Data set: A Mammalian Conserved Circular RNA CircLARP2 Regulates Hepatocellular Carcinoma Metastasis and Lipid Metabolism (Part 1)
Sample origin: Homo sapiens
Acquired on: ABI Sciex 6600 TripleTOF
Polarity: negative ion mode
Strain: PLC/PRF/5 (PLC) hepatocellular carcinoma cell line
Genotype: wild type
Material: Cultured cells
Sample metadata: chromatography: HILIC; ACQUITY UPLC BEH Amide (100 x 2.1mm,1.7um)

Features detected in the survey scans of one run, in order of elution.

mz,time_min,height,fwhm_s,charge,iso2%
801.688,14.24,6.4e5,8,1,-
898.694,14.24,5.6e5,13,1,-
1060.654,14.24,3.1e5,12,1,-
948.711,14.24,1.2e5,8,1,-
716.527,14.24,1.1e5,25,-,-
1100.746,14.25,4.6e5,6,1,24
731.632,14.25,2.9e5,8,1,-
851.681,14.25,1.4e5,10,-,-
1128.642,14.25,1.4e5,5,-,-
722.633,14.25,1.2e5,7,-,-
1168.735,14.25,1.1e5,6,-,-
745.562,14.25,1.1e5,17,-,-
929.699,14.27,1.1e6,10,1,15
736.649,14.27,6.9e5,8,1,-
774.530,14.27,5.4e5,8,-,-
928.702,14.27,5.2e5,8,-,-
698.633,14.27,4.6e5,7,1,17
1340.245,14.27,4.3e5,5,1,35
997.686,14.27,3.5e5,8,1,-
807.604,14.27,3.3e5,8,1,-
791.539,14.27,2.9e5,7,1,-
1065.674,14.27,2.0e5,6,1,-
692.290,14.27,1.8e5,6,-,-
692.973,14.27,1.5e5,5,1,-
991.667,14.27,1.4e5,8,-,-
1022.732,14.27,1.2e5,4,-,-
919.669,14.27,1.1e5,6,-,-
1063.661,14.27,1.0e5,24,-,-
728.539,14.27,9.7e4,5,-,-
685.594,14.29,1.0e6,8,1,-
1330.217,14.29,2.1e5,6,1,74
828.599,14.29,1.3e5,5,1,-
726.544,14.29,1.1e5,7,-,-
1249.856,14.31,3.1e5,7,1,29
996.677,14.31,1.4e5,14,-,-
781.511,14.31,1.3e5,9,-,-
966.680,14.31,1.1e5,6,1,-
983.733,14.31,9.3e4,9,-,-
872.679,14.33,9.7e5,12,-,-
1203.852,14.33,1.2e5,8,1,40
902.688,14.34,3.6e5,11,1,17
1077.676,14.34,2.3e5,10,1,-
894.624,14.34,1.3e5,16,1,-
1003.671,14.34,1.3e5,11,1,-
742.542,14.34,9.5e4,76,-,-
941.700,14.36,1.2e6,11,1,18
1009.688,14.36,5.1e5,10,1,19
1071.658,14.36,1.2e5,10,1,-
931.667,14.36,1.1e5,9,1,52
1145.662,14.36,1.1e5,11,1,-
1139.647,14.36,9.6e4,7,1,-
960.747,14.38,5.0e5,9,1,21
1028.733,14.38,1.1e5,8,1,-
986.759,14.40,6.8e5,18,1,-
1054.749,14.40,1.3e5,11,1,-
864.684,14.40,1.0e5,12,-,-
1276.818,14.41,7.1e5,7,1,29
1198.802,14.41,2.6e5,7,1,64
1012.778,14.43,3.5e5,12,1,27
1162.825,14.43,3.3e5,7,1,24
1344.806,14.43,2.6e5,7,1,39
901.713,14.43,2.0e5,13,-,-
230.956,14.43,1.1e5,60,-,-
1412.793,14.43,1.1e5,7,1,36
1266.789,14.43,9.5e4,6,1,73
648.633,14.45,9.3e5,7,1,14
711.629,14.45,8.4e5,7,1,12
762.626,14.45,5.7e5,7,1,12
776.547,14.45,3.6e5,10,1,-
808.619,14.45,2.0e5,7,1,-
738.665,14.45,1.7e5,16,-,-
884.723,14.45,1.4e5,7,-,-
1044.770,14.45,1.3e5,9,1,-
916.664,14.47,1.6e5,12,-,-
860.682,14.49,6.7e5,5,1,46
938.696,14.49,6.7e5,7,1,-
824.702,14.49,6.4e5,8,1,17
887.696,14.49,2.3e5,9,1,-
1006.684,14.49,2.2e5,8,1,-
950.726,14.49,9.4e4,12,-,-
848.679,14.50,1.2e6,12,1,31
622.617,14.50,7.4e5,6,1,9
736.611,14.50,3.8e5,6,1,-
750.529,14.50,1.7e5,7,1,-
662.613,14.50,1.5e5,8,-,-
840.653,14.50,1.3e5,9,-,-
782.601,14.50,1.3e5,6,1,-
926.695,14.52,5.1e5,6,-,-
812.702,14.52,4.8e5,7,1,13
942.681,14.52,2.9e5,9,1,19
994.683,14.52,1.7e5,6,-,-
739.668,14.52,9.2e4,14,-,-
860.709,14.54,3.5e5,4,-,-
924.715,14.54,1.6e5,10,1,-
990.721,14.54,1.5e5,8,1,-
788.547,14.56,2.4e5,9,1,18
660.633,14.58,6.1e5,6,1,14
723.629,14.58,5.8e5,6,1,-
774.626,14.58,3.2e5,8,1,13
729.640,14.58,1.6e5,9,1,-
